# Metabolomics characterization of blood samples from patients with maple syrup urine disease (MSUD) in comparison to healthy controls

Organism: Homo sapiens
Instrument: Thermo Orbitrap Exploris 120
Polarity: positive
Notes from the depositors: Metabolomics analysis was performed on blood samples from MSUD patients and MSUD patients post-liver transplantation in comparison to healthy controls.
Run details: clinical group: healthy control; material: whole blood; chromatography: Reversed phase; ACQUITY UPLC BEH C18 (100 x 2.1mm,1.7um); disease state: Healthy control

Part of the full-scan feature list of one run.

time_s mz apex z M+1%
41 773.039 2.7e5 1 39
41 164.038 1.3e5 - -
41 206.102 1.1e6 1 10
41 450.019 5.0e5 - -
41 249.145 4.4e5 - -
41 369.352 3.1e5 1 34
41 157.011 2.9e5 - -
41 293.074 2.8e5 - -
41 742.110 1.6e5 - -
42 855.066 2.9e5 1 22
42 185.630 2.9e5 - -
42 73.065 1.8e5 - -
42 582.061 1.5e5 - -
42 234.145 1.4e5 - -
42 315.091 1.3e5 - -
42 139.042 3.3e5 - -
42 128.071 2.0e5 - -
42 293.137 1.5e5 - -
42 237.085 1.3e5 - -
42 577.967 3.7e5 - -
42 134.118 3.5e5 - -
42 549.972 2.9e5 - -
42 852.170 2.1e5 - -
42 278.117 1.8e5 - -
42 246.108 1.5e5 - -
42 255.145 1.3e5 - -
42 119.086 5.4e5 - -
42 448.290 4.2e5 1 23
42 293.128 2.7e5 - -
42 351.151 2.0e5 - -
42 262.103 1.5e5 - -
42 188.092 1.4e5 - -
42 287.087 1.3e5 - -
42 348.070 1.3e5 - -
43 223.634 8.6e5 2 24
43 216.123 7.6e5 1 16
43 185.630 3.3e5 - -
43 526.954 2.7e5 1 22
43 187.144 2.7e5 - -
43 446.261 1.4e5 - -
43 606.085 6.8e5 1 21
43 148.043 3.9e5 - -
43 130.159 2.9e5 - -
43 74.096 9.0e5 - -
43 130.086 6.9e5 - -
43 341.003 6.3e5 - -
43 200.128 3.7e5 - -
43 315.092 1.4e5 - -
44 179.630 3.1e5 - -
44 317.084 2.9e5 - -
44 242.114 1.5e5 - -
44 187.108 3.0e5 - -
44 223.064 9.7e5 - -
44 335.064 3.0e5 - -
44 689.211 1.5e5 - -
44 227.642 1.4e5 - -
44 101.096 6.6e5 - -
44 205.082 4.3e5 - -
44 259.093 3.7e5 - -
44 667.230 3.6e5 1 29
44 684.256 3.4e5 1 27
44 649.219 2.9e5 - -
44 148.060 2.8e5 - -
44 308.053 2.2e5 - -
44 765.207 1.3e5 - -
45 180.088 1.1e6 - -
45 297.108 2.1e5 - -
45 294.090 1.3e5 - -
45 466.135 4.1e5 1 19
45 432.057 2.1e5 - -
45 316.077 1.5e5 - -
45 189.123 1.3e5 - -
45 143.082 2.8e5 - -
45 210.071 2.5e5 - -
45 229.118 2.1e5 - -
45 325.044 1.8e5 - -
45 174.087 1.7e5 - -
45 362.985 1.7e5 - -
45 187.071 1.5e5 - -
45 212.043 1.5e5 - -
45 293.062 1.5e5 - -
45 295.187 1.4e5 - -
45 292.652 1.4e5 - -
45 194.048 1.4e5 - -
46 245.113 3.0e5 - -
46 102.970 2.8e5 - -
46 105.004 1.8e5 - -
46 195.436 1.7e5 - -
46 255.232 1.3e5 - -
46 248.113 3.2e5 - -
46 84.960 3.2e5 - -
46 146.027 2.1e5 - -
46 192.032 1.4e6 1 8
46 101.096 5.8e5 - -
46 152.057 2.5e5 - -
46 163.965 1.4e5 - -
46 143.997 1.3e5 - -
46 601.719 1.3e5 - -
46 277.103 1.2e6 1 12
46 177.956 1.6e5 - -
